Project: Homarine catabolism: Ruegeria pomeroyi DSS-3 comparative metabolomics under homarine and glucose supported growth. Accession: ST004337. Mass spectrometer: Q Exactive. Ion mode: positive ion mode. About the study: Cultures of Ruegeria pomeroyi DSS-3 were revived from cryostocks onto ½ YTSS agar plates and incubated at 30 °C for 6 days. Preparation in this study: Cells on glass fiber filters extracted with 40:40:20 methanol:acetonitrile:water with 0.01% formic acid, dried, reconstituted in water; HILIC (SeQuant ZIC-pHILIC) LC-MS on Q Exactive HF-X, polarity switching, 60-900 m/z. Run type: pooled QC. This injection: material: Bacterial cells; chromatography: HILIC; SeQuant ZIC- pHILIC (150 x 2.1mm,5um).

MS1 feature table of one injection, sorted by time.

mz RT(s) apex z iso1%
684.3417 74 8.2e4 - -
82.0532 74 5.9e4 - -
632.4586 74 5.8e4 - -
95.0245 75 1.9e5 - -
84.0643 75 1.4e5 - -
512.3445 75 1.2e5 - -
730.5313 75 1.1e5 - -
571.8340 75 1.1e5 - -
554.3886 75 1.0e5 - -
540.3739 75 9.9e4 - -
588.3144 75 9.6e4 - -
482.3695 75 8.3e4 - -
136.0619 75 7.9e4 - -
504.2415 75 7.6e4 - -
848.6302 75 7.5e4 - -
180.1594 75 7.1e4 - -
176.1393 75 6.5e4 - -
551.2706 76 1.5e5 - -
656.3489 76 1.3e5 - -
458.2533 76 1.0e5 - -
462.3231 76 8.1e4 - -
557.4099 77 2.2e5 - -
528.3741 77 1.6e5 - -
538.2862 77 1.6e5 - -
468.3164 77 1.4e5 - -
681.3450 77 1.4e5 - -
564.7904 77 1.1e5 - -
502.3844 77 1.1e5 - -
226.8871 77 1.0e5 - -
600.3210 77 9.1e4 - -
402.2657 77 7.2e4 - -
564.3907 77 6.9e4 - -
540.3017 78 1.9e5 - -
410.2748 78 1.7e5 - -
394.2433 78 1.7e5 - -
81.0453 78 1.6e5 - -
506.3493 78 1.1e5 - -
278.1856 78 1.1e5 - -
618.4696 78 8.8e4 - -
505.2383 78 7.4e4 - -
137.1155 78 7.3e4 - -
613.3271 78 6.9e4 - -
111.0920 78 6.8e4 - -
350.1963 78 6.6e4 - -
230.2478 78 6.5e4 - -
574.2543 79 2.0e5 - -
512.3794 79 1.3e5 - -
496.3477 79 1.3e5 - -
504.3340 79 9.6e4 - -
602.3005 79 9.6e4 - -
424.3262 80 1.8e5 - -
508.2384 80 1.3e5 - -
446.2919 80 1.2e5 - -
60.0582 80 1.1e5 - -
404.2817 80 1.1e5 - -
424.3053 80 8.4e4 - -
123.8791 80 5.2e4 - -
448.3081 81 1.6e5 - -
582.2750 81 8.2e4 - -
226.8841 81 6.5e4 - -
486.3276 82 8.5e4 - -
85.0766 82 8.2e4 - -
516.3734 82 7.9e4 - -
226.1589 82 6.1e4 - -
374.2710 82 5.6e4 - -
227.2004 82 4.3e4 - -
425.3108 83 1.6e5 - -
614.3004 83 1.2e5 - -
289.1758 83 1.2e5 - -
454.3015 83 1.1e5 - -
330.2067 83 1.0e5 - -
434.2209 83 1.0e5 - -
316.1900 83 9.6e4 - -
285.1848 83 8.5e4 - -
257.1535 83 6.1e4 - -
123.9248 83 6.1e4 - -
130.0864 83 5.5e4 - -
151.0975 84 1.6e5 - -
473.2646 84 1.3e5 - -
126.0663 84 1.2e5 - -
275.1277 84 1.1e5 - -
390.2653 84 9.3e4 - -
444.2228 84 9.3e4 - -
346.2387 84 8.0e4 - -
255.1952 84 5.5e4 - -
426.1971 85 2.0e5 - -
432.2378 85 1.9e5 - -
366.2848 85 1.5e5 - -
456.3170 85 1.5e5 - -
415.2110 85 1.1e5 - -
426.2332 85 1.1e5 - -
397.1471 85 1.0e5 - -
542.2803 85 9.2e4 - -
428.3221 85 8.8e4 - -
366.2275 85 7.6e4 - -
292.1905 85 7.3e4 - -
212.1434 85 7.1e4 - -
105.0451 85 7.1e4 - -
250.9877 85 5.4e4 - -
410.2021 85 1.8e5 - -
366.1762 85 1.7e5 - -
380.1915 85 1.3e5 - -
396.2594 85 1.3e5 - -
348.2160 85 1.2e5 - -
470.2237 85 9.3e4 - -
350.2318 85 9.2e4 - -
555.3118 85 7.7e4 - -
368.3008 85 7.2e4 - -
376.2483 85 4.9e4 - -
325.1254 86 1.8e5 - -
140.0819 86 1.5e5 - -
512.2703 86 1.2e5 - -
391.2841 86 1.2e5 - -
589.2884 86 1.1e5 - -
336.2017 86 9.8e4 - -
352.2114 86 9.1e4 - -
318.2063 86 8.9e4 - -
360.2381 86 7.9e4 - -
322.2007 86 7.8e4 - -
334.2008 86 6.5e4 - -
404.2443 86 5.0e4 - -
223.0964 87 1.9e5 - -
339.2206 87 1.7e5 - -
532.2603 87 1.6e5 - -
303.1952 87 1.6e5 - -
91.0296 87 1.5e5 - -
243.6846 87 1.3e5 - -
628.2806 87 1.2e5 - -
386.3015 87 9.2e4 - -
428.2855 87 9.2e4 - -
287.2003 87 8.9e4 - -
275.1640 87 7.7e4 - -
600.2848 87 7.2e4 - -
472.3123 87 6.9e4 - -
318.2168 87 6.4e4 - -
283.1690 87 5.8e4 - -
290.2688 87 5.6e4 - -
277.1793 87 5.1e4 - -
98.9846 87 4.6e4 - -
458.3325 88 1.2e5 - -
375.1652 88 9.8e4 - -
319.1903 88 9.0e4 - -
442.3008 88 8.7e4 - -
255.1588 88 8.6e4 - -
279.1589 88 6.5e4 - -
176.1394 88 6.2e4 - -
352.2328 89 2.0e5 - -
366.2016 89 1.0e5 - -
336.2167 89 9.5e4 - -
332.2217 89 9.3e4 - -
301.1798 89 9.3e4 - -
404.2064 89 7.4e4 - -
471.2629 89 6.6e4 - -
322.2375 89 6.3e4 - -
327.1588 89 6.2e4 - -
303.1588 89 6.1e4 - -
177.0546 90 1.8e5 - -
308.2064 90 1.5e5 - -
271.1691 90 1.1e5 - -
334.1862 90 1.1e5 - -
630.2964 90 8.5e4 - -
287.1636 90 7.8e4 - -
315.1591 90 7.4e4 - -
300.2170 90 7.2e4 - -
269.1537 90 6.7e4 - -
452.2656 90 6.6e4 - -
258.2064 90 6.4e4 - -
362.1807 90 5.9e4 - -
273.1483 90 5.7e4 - -
424.1815 90 5.2e4 - -
283.1905 90 4.3e4 - -
62.9825 90 3.7e4 - -
570.2770 91 1.0e5 - -
346.2015 91 9.4e4 - -
308.1340 91 9.3e4 - -
285.1484 91 9.0e4 - -
305.2112 91 8.3e4 - -
444.3165 91 6.3e4 - -
370.2801 91 5.7e4 - -
251.1640 91 5.5e4 - -
267.1953 91 4.9e4 - -
151.1310 91 4.5e4 - -
293.1741 91 3.7e4 - -
352.1965 92 1.9e5 - -
228.1495 92 1.8e5 - -
195.1380 92 1.4e5 - -
378.2123 92 9.1e4 - -
323.1782 92 8.5e4 - -
181.1223 92 8.0e4 - -
294.2063 92 8.0e4 - -
225.1484 92 7.9e4 - -
221.1538 92 7.5e4 - -
235.1694 92 6.9e4 - -
378.2275 92 5.9e4 - -
532.2957 92 5.5e4 - -
301.1430 92 5.2e4 - -
488.3067 92 5.0e4 - -
185.1536 92 5.0e4 - -
354.2487 93 2.0e5 - -
293.1382 93 1.8e5 - -
